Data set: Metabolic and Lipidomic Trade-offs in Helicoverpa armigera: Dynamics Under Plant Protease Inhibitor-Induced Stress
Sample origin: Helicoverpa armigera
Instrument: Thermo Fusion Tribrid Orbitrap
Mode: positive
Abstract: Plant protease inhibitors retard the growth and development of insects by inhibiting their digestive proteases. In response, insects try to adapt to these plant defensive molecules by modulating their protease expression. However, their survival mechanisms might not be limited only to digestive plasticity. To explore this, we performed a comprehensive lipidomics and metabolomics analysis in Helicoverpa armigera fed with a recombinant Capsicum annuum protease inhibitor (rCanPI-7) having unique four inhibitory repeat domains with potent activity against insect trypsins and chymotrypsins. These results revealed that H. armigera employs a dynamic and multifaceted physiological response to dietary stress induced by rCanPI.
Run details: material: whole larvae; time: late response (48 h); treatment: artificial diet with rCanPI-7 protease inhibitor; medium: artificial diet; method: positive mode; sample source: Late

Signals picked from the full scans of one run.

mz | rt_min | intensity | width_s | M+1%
350.084 | 0.61 | 6.5e4 | 7 | -
572.236 | 0.61 | 6.2e4 | 7 | -
255.132 | 0.61 | 6.2e4 | 7 | -
269.159 | 0.61 | 5.4e4 | 13 | -
341.179 | 0.61 | 5.3e4 | 7 | -
456.242 | 0.61 | 5.2e4 | 7 | -
349.138 | 0.61 | 5.1e4 | 22 | -
403.216 | 0.61 | 5.1e4 | 7 | -
397.206 | 0.61 | 5.1e4 | 9 | -
528.262 | 0.61 | 5.0e4 | 9 | -
344.179 | 0.61 | 5.0e4 | 11 | -
277.185 | 0.61 | 4.8e4 | 7 | -
383.226 | 0.61 | 4.7e4 | 7 | -
391.205 | 0.61 | 4.7e4 | 7 | -
351.174 | 0.61 | 4.7e4 | 11 | -
607.245 | 0.61 | 4.6e4 | 7 | -
265.110 | 0.64 | 8.0e5 | 13 | 17
537.300 | 0.64 | 5.0e5 | 13 | 24
371.237 | 0.64 | 4.7e5 | 9 | -
365.155 | 0.64 | 3.9e5 | 9 | 13
257.145 | 0.64 | 3.3e5 | 6 | -
382.188 | 0.64 | 3.2e5 | 7 | -
515.113 | 0.64 | 3.0e5 | 9 | -
283.173 | 0.64 | 2.6e5 | 13 | -
409.181 | 0.64 | 2.4e5 | 9 | -
480.277 | 0.64 | 2.4e5 | 16 | 27
453.207 | 0.64 | 2.2e5 | 9 | -
222.987 | 0.64 | 2.0e5 | 7 | -
591.250 | 0.64 | 1.8e5 | 9 | -
437.177 | 0.64 | 1.5e5 | 7 | -
497.232 | 0.64 | 1.5e5 | 9 | -
374.109 | 0.64 | 1.3e5 | 7 | -
516.123 | 0.64 | 1.3e5 | 9 | -
387.269 | 0.64 | 1.2e5 | 6 | -
344.225 | 0.64 | 1.1e5 | 13 | -
300.199 | 0.64 | 9.2e4 | 15 | -
421.145 | 0.64 | 9.1e4 | 9 | -
357.211 | 0.64 | 8.1e4 | 9 | -
585.284 | 0.64 | 8.1e4 | 7 | -
537.227 | 0.64 | 8.1e4 | 9 | -
